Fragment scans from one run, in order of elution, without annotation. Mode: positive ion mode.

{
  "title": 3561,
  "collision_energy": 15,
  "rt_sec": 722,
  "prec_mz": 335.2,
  "moz": [78.3,91.1,163.1,176.1,195.1,235.1,249.1,255.1,265.3,308.0,322.4,329.6,335.2,335.2],
  "rel_int": [3,4,3,3,5,3,3,7,3,2,3,2,100,5]
}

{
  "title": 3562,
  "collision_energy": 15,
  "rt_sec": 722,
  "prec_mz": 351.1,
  "moz": [79.5,103.1,113.3,120.9,193.0,222.9,254.9,280.1,281.0,283.7,291.1,292.1,304.2,351.3],
  "rel_int": [29,100,32,26,59,33,30,29,25,25,35,26,50,30]
}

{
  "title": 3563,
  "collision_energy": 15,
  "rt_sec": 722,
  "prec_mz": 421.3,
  "moz": [147.0,161.7,173.0,185.0,203.1,221.1,241.2,321.2,322.2,335.2,337.3,403.4,421.3,421.5],
  "rel_int": [7,1,1,1,2,3,1,25,4,1,1,1,100,1]
}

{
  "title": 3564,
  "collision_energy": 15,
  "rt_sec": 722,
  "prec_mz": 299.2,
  "moz": [95.1,159.1,179.0,183.1,193.0,199.1,225.1,257.1,259.2,281.1,283.0,299.1,299.1,299.3],
  "rel_int": [44,53,62,50,57,100,48,84,51,64,70,64,70,63]
}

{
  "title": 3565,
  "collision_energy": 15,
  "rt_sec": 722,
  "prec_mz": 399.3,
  "moz": [77.0,83.1,99.0,101.1,121.1,143.0,179.0,180.0,195.0,199.1,283.3,299.2,300.2,399.3],
  "rel_int": [7,15,56,24,9,10,10,7,7,100,8,78,13,13]
}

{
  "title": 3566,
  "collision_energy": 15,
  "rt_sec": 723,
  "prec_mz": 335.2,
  "moz": [93.0,118.9,135.0,153.1,165.1,179.0,199.0,279.1,284.5,300.2,315.8,335.2,335.2,335.3],
  "rel_int": [2,2,2,2,2,3,2,2,2,5,4,100,3,2]
}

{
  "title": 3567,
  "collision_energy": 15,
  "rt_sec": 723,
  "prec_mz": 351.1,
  "moz": [87.0,87.1,103.1,120.1,137.1,141.0,147.1,164.0,164.9,173.0,184.8,225.2,254.9,269.1],
  "rel_int": [33,30,100,31,36,40,29,39,39,28,39,45,42,30]
}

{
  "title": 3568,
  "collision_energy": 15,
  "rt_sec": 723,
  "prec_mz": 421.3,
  "moz": [89.1,122.0,147.0,149.1,157.0,175.0,221.1,265.1,321.2,322.2,349.3,363.3,421.3,421.3],
  "rel_int": [1,1,3,1,1,1,6,1,28,1,1,1,100,1]
}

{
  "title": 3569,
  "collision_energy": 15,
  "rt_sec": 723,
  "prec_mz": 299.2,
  "moz": [125.0,128.2,131.1,137.0,146.1,153.8,193.0,197.0,248.2,255.1,256.2,257.1,271.1,273.1],
  "rel_int": [34,55,72,100,56,41,42,32,32,45,37,41,57,49]
}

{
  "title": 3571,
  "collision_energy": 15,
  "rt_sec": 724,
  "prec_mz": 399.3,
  "moz": [55.1,83.1,99.0,101.1,121.1,125.0,143.0,199.1,200.1,255.1,271.2,299.2,311.3,399.3],
  "rel_int": [13,27,58,18,20,16,27,100,13,12,24,73,16,18]
}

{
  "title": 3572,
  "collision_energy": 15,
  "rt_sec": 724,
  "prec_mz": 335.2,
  "moz": [81.6,95.1,121.3,141.9,149.1,198.9,259.1,268.6,292.2,293.3,293.6,323.3,335.1,335.2],
  "rel_int": [3,3,2,3,3,3,3,2,4,4,3,2,3,100]
}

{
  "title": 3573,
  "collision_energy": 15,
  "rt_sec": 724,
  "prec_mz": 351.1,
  "moz": [70.1,101.7,103.1,116.1,124.0,131.4,139.0,157.1,164.9,191.9,238.2,256.1,281.1,281.3],
  "rel_int": [53,28,100,50,31,35,24,23,61,53,24,23,23,26]
}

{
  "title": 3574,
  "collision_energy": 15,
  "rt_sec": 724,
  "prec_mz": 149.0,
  "moz": [52.5,65.0,93.0,93.9,106.0,110.1,111.1,112.1,122.4,133.0,133.0,135.1,142.9,149.0],
  "rel_int": [19,63,25,51,31,43,62,17,26,18,70,27,16,100]
}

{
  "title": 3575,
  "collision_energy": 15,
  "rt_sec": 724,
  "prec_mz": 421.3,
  "moz": [139.0,153.0,221.4,223.1,231.0,314.8,321.2,329.2,390.1,402.4,412.2,421.2,421.3,421.3],
  "rel_int": [2,2,2,3,2,4,17,3,2,3,4,2,100,5]
}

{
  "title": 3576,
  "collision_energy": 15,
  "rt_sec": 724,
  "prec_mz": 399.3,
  "moz": [65.0,81.0,83.1,99.0,101.1,121.1,165.1,199.1,233.2,271.2,271.2,283.3,299.2,300.2],
  "rel_int": [26,18,33,57,50,100,16,62,23,30,16,23,66,15]
}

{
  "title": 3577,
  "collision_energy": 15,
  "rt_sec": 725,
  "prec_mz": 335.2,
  "moz": [91.1,157.0,165.1,169.1,179.0,179.1,217.1,219.1,249.1,253.0,268.2,304.1,308.1,335.2],
  "rel_int": [3,5,2,4,2,2,2,4,2,2,2,3,3,100]
}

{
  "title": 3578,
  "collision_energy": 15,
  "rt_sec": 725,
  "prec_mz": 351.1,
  "moz": [66.7,87.1,103.1,111.0,145.1,164.9,173.1,193.0,237.1,242.1,267.0,271.1,272.9,278.2],
  "rel_int": [59,29,100,34,29,39,40,35,30,30,38,29,30,30]
}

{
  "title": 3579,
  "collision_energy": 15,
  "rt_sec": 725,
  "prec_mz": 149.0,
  "moz": [54.7,65.0,93.0,94.0,98.0,105.1,110.1,119.0,120.1,121.0,121.0,133.0,134.0,149.0],
  "rel_int": [20,34,11,84,19,54,15,10,10,10,63,63,49,100]
}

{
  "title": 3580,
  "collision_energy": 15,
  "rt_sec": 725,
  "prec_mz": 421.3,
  "moz": [111.0,147.0,149.2,171.0,182.2,184.4,201.1,221.1,296.3,321.2,321.2,421.2,421.3,421.4],
  "rel_int": [4,6,3,5,4,3,4,4,3,10,14,6,100,3]
}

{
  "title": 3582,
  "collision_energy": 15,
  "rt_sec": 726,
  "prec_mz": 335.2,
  "moz": [87.4,91.1,94.3,119.1,140.8,155.6,162.3,170.6,229.9,233.1,256.1,307.3,315.3,335.2],
  "rel_int": [10,7,6,8,9,6,6,7,7,7,8,7,6,100]
}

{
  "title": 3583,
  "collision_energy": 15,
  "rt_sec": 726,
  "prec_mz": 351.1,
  "moz": [79.1,103.1,137.4,139.5,140.0,142.5,162.0,164.9,211.2,228.1,247.2,264.2,268.3,297.4],
  "rel_int": [32,92,44,58,42,41,100,42,47,34,52,32,35,32]
}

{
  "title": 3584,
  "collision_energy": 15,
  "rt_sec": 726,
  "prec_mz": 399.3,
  "moz": [75.0,93.1,99.0,101.1,121.1,121.1,122.1,165.1,179.0,195.0,199.1,211.1,271.2,299.2],
  "rel_int": [33,53,60,38,78,34,47,57,76,55,100,38,99,79]
}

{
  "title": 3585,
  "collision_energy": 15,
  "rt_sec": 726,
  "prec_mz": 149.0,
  "moz": [53.7,72.0,91.1,101.4,121.0,134.0,135.0,149.0],
  "rel_int": [13,11,29,25,100,36,34,16]
}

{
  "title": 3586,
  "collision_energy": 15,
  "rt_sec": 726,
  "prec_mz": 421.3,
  "moz": [123.0,139.1,147.0,151.0,173.1,190.1,196.0,286.3,321.2,321.2,355.2,406.4,421.3,421.4],
  "rel_int": [3,3,6,4,4,4,3,4,10,5,5,3,100,3]
}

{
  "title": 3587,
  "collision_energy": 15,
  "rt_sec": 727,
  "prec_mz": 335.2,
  "moz": [91.1,95.0,105.1,145.1,164.1,167.0,167.2,181.1,262.2,278.1,288.8,301.5,335.2,335.3],
  "rel_int": [8,5,7,8,4,4,8,4,4,3,5,4,100,7]
}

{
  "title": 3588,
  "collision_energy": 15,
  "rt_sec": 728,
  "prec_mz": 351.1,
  "moz": [65.2,87.0,102.7,103.1,159.0,174.1,193.0,194.0,218.2,219.2,244.1,278.2,332.3,334.4],
  "rel_int": [56,47,55,89,56,74,100,63,43,56,71,96,61,79]
}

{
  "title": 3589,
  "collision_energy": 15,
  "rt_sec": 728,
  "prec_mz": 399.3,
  "moz": [119.0,121.1,133.1,143.0,179.0,181.0,199.1,229.2,271.2,272.2,283.3,297.2,311.3,383.3],
  "rel_int": [62,58,59,100,60,44,79,36,70,42,89,56,80,36]
}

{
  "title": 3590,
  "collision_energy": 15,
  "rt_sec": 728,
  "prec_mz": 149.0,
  "moz": [62.0,65.0,74.0,77.0,80.1,84.5,109.1,110.0,110.1,111.1,133.0,135.0,135.2,135.4],
  "rel_int": [17,35,53,100,24,15,53,40,16,38,44,27,21,25]
}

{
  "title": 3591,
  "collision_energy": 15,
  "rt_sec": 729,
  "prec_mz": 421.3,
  "moz": [111.1,141.1,147.0,214.1,226.1,321.2,322.2,322.3,359.3,403.4,404.5,408.4,421.3,421.4],
  "rel_int": [17,27,31,16,19,23,17,18,18,18,19,32,100,17]
}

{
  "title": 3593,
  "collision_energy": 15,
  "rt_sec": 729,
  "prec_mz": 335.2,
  "moz": [61.4,82.3,91.1,94.6,107.4,110.1,121.7,187.0,218.9,220.0,251.0,273.3,330.0,335.1],
  "rel_int": [15,13,13,16,19,12,16,12,13,16,12,14,13,100]
}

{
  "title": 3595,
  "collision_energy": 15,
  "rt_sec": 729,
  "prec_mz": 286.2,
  "moz": [113.1,121.8,131.1,143.1,146.1,149.1,153.0,167.1,179.0,214.1,242.2,242.2,249.1,286.2],
  "rel_int": [56,53,76,88,56,62,66,54,100,72,83,65,90,73]
}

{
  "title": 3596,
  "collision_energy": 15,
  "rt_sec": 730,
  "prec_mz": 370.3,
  "moz": [78.3,97.1,123.1,147.1,160.1,177.0,251.0,251.1,267.0,267.0,268.2,268.3,355.1,356.3],
  "rel_int": [35,25,32,31,24,29,41,21,42,100,29,32,86,39]
}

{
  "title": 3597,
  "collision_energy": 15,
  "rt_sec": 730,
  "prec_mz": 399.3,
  "moz": [68.1,99.0,127.0,133.0,135.1,143.6,145.1,206.0,241.1,283.3,311.3,311.3,315.0,361.2],
  "rel_int": [37,24,26,25,28,43,28,48,29,100,32,68,32,29]
}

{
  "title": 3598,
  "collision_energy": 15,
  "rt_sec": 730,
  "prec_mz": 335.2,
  "moz": [91.1,108.1,141.1,145.1,164.0,179.1,187.2,225.1,255.1,281.1,317.2,321.3,335.2,335.3],
  "rel_int": [24,20,19,23,30,16,20,21,18,18,17,30,100,26]
}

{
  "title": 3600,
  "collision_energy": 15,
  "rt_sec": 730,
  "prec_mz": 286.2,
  "moz": [93.1,104.1,119.2,129.1,142.1,145.1,157.1,184.1,188.1,206.1,212.0,225.1,226.9,241.1],
  "rel_int": [68,66,64,82,69,62,71,62,61,88,63,70,100,78]
}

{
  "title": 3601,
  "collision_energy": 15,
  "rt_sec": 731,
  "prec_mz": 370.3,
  "moz": [80.0,113.1,135.1,251.0,253.0,256.1,256.2,267.0,268.0,269.7,270.0,283.3,355.1,355.1],
  "rel_int": [58,27,41,44,30,25,25,100,67,28,25,33,39,27]
}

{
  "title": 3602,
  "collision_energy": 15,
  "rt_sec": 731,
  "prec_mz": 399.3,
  "moz": [99.0,100.1,131.1,137.0,179.0,195.0,197.0,219.1,251.1,271.2,283.3,311.3,343.3,399.4],
  "rel_int": [28,39,32,28,37,35,28,26,72,29,100,70,37,31]
}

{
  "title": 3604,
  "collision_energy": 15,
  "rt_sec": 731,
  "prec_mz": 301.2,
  "moz": [51.9,99.1,103.8,114.5,124.9,159.0,166.4,186.9,203.0,242.3,253.0,286.2,287.2,301.2],
  "rel_int": [7,8,9,8,8,10,8,8,13,7,9,100,7,25]
}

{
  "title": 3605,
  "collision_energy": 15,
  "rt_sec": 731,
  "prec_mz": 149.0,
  "moz": [65.0,77.6,98.3,110.1,118.1,121.0,121.3,122.0,134.0,134.0,137.8,139.3,149.0,149.0],
  "rel_int": [70,21,39,36,36,86,31,17,100,40,39,36,32,73]
}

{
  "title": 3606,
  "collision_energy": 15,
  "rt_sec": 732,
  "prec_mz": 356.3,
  "moz": [97.1,119.0,136.4,137.1,142.1,151.1,165.1,176.9,177.0,225.1,255.2,268.0,286.1,338.3],
  "rel_int": [47,71,33,42,34,49,47,42,35,100,38,40,39,34]
}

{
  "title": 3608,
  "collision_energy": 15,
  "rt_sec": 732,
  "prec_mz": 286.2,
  "moz": [75.0,98.0,128.1,156.1,176.9,187.1,210.0,215.2,221.2,239.6,246.2,251.1,256.0,269.0],
  "rel_int": [46,62,49,63,68,61,45,43,48,45,41,41,46,100]
}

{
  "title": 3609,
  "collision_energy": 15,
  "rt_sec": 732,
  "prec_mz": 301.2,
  "moz": [86.8,91.1,145.1,145.1,146.1,181.1,202.1,206.1,242.2,254.9,286.2,287.2,301.2,301.3],
  "rel_int": [48,23,7,8,7,8,9,7,19,21,100,7,54,8]
}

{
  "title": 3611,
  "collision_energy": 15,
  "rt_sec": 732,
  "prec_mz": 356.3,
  "moz": [97.1,102.0,103.0,115.1,136.1,137.1,155.1,188.1,213.1,217.6,232.5,237.0,313.3,342.3],
  "rel_int": [44,37,44,100,60,33,35,87,39,33,34,79,41,42]
}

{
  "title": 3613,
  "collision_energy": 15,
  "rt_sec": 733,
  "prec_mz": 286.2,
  "moz": [129.1,170.1,174.9,213.1,217.9,229.2,241.1,242.2,243.2,269.1,269.2,269.3,286.1,286.2],
  "rel_int": [33,32,35,100,35,33,45,91,41,33,41,53,51,59]
}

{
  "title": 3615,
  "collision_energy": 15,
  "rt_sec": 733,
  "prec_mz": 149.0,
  "moz": [53.4,65.0,67.1,79.3,84.7,85.4,93.0,97.7,121.0,121.1,127.6,131.8,133.8,149.0],
  "rel_int": [22,31,52,26,20,20,38,26,30,21,21,36,31,100]
}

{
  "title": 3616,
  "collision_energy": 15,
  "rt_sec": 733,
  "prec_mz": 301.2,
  "moz": [75.0,81.0,131.1,147.1,168.1,171.0,171.1,183.1,187.1,200.0,200.5,242.2,286.2,301.2],
  "rel_int": [9,7,10,13,12,10,7,9,13,7,7,26,100,26]
}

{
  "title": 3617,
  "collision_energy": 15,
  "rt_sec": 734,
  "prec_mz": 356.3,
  "moz": [95.1,97.1,106.3,111.1,115.1,116.1,127.1,144.1,166.9,171.1,195.1,263.8,274.2,325.2],
  "rel_int": [57,86,77,75,49,53,74,57,100,49,49,55,59,90]
}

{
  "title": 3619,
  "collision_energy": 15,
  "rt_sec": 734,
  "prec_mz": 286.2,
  "moz": [75.0,88.1,133.1,135.0,163.0,171.1,187.2,197.1,201.1,215.2,242.2,242.3,257.2,286.2],
  "rel_int": [48,66,35,40,47,45,38,41,100,52,48,93,49,38]
}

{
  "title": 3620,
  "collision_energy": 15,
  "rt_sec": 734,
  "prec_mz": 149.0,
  "moz": [65.0,87.7,93.0,99.0,99.6,109.1,121.0,122.0,134.0,134.7,137.1,149.0,149.0,149.1],
  "rel_int": [23,49,46,6,8,11,100,16,8,30,29,24,6,17]
}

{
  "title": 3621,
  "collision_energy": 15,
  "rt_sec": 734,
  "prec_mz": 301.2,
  "moz": [105.0,107.1,122.0,145.1,164.1,175.1,197.2,200.1,242.2,269.2,286.2,287.2,301.2,301.2],
  "rel_int": [7,7,6,8,7,7,9,6,18,7,100,10,22,13]
}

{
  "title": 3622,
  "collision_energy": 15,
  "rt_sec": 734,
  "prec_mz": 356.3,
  "moz": [85.0,89.1,101.1,115.0,115.1,179.0,184.4,195.1,204.8,211.2,255.2,267.0,297.3,325.2],
  "rel_int": [58,46,57,56,61,66,39,100,42,71,46,55,44,50]
}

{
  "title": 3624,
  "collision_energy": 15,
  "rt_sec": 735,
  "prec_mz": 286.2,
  "moz": [76.9,121.0,129.1,173.1,179.0,181.1,192.1,207.1,212.1,221.9,241.5,258.2,277.3,286.2],
  "rel_int": [45,58,78,39,69,50,60,40,78,40,40,41,54,100]
}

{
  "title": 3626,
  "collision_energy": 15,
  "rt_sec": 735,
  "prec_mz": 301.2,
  "moz": [50.1,72.1,105.8,107.4,114.4,116.0,131.8,132.8,150.9,168.9,178.2,285.8,286.2,287.2],
  "rel_int": [12,15,14,15,14,14,14,13,15,18,15,14,100,14]
}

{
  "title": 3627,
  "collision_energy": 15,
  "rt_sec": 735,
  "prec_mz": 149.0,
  "moz": [61.2,67.6,70.4,91.1,93.0,99.0,107.1,111.1,120.4,121.0,126.1,132.1,133.0,149.0],
  "rel_int": [38,14,15,16,100,8,8,10,10,15,20,20,11,70]
}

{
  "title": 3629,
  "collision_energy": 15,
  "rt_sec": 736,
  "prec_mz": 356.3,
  "moz": [101.3,115.1,121.1,131.7,146.1,153.0,179.0,194.0,243.1,316.3,325.2,325.2,326.2,356.3],
  "rel_int": [66,93,65,66,78,73,75,66,99,70,74,72,99,100]
}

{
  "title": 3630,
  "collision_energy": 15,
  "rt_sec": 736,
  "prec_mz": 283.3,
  "moz": [74.9,105.1,113.1,125.3,131.4,155.1,156.6,184.0,213.1,215.1,241.1,269.1,283.1,283.3],
  "rel_int": [24,26,53,29,26,24,32,46,40,23,100,40,29,46]
}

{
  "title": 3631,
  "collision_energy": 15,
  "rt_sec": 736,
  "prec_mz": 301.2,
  "moz": [83.1,95.1,121.1,131.1,157.1,213.9,222.9,228.2,255.2,285.2,286.2,286.3,287.2,301.1],
  "rel_int": [4,4,5,4,8,5,6,4,5,7,100,8,11,6]
}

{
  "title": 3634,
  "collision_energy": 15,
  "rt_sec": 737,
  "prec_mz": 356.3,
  "moz": [97.1,101.0,105.1,119.0,121.1,143.1,157.1,179.1,209.1,234.7,297.3,319.1,325.0,356.3],
  "rel_int": [100,61,97,78,68,42,99,75,69,50,87,48,48,96]
}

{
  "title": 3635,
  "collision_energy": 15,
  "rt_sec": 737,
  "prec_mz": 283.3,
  "moz": [81.1,95.1,109.1,119.0,135.1,137.0,143.1,165.1,169.6,215.0,225.1,241.1,265.3,283.3],
  "rel_int": [30,37,27,37,37,40,27,44,33,26,26,54,56,100]
}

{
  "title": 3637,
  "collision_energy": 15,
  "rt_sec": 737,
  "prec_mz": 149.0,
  "moz": [51.5,58.1,62.7,72.0,78.1,86.6,93.1,98.5,106.8,109.1,121.0,146.9,147.3,149.0],
  "rel_int": [40,33,63,44,53,34,43,33,33,38,100,77,36,84]
}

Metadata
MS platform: Waters SYNAPT G2-S
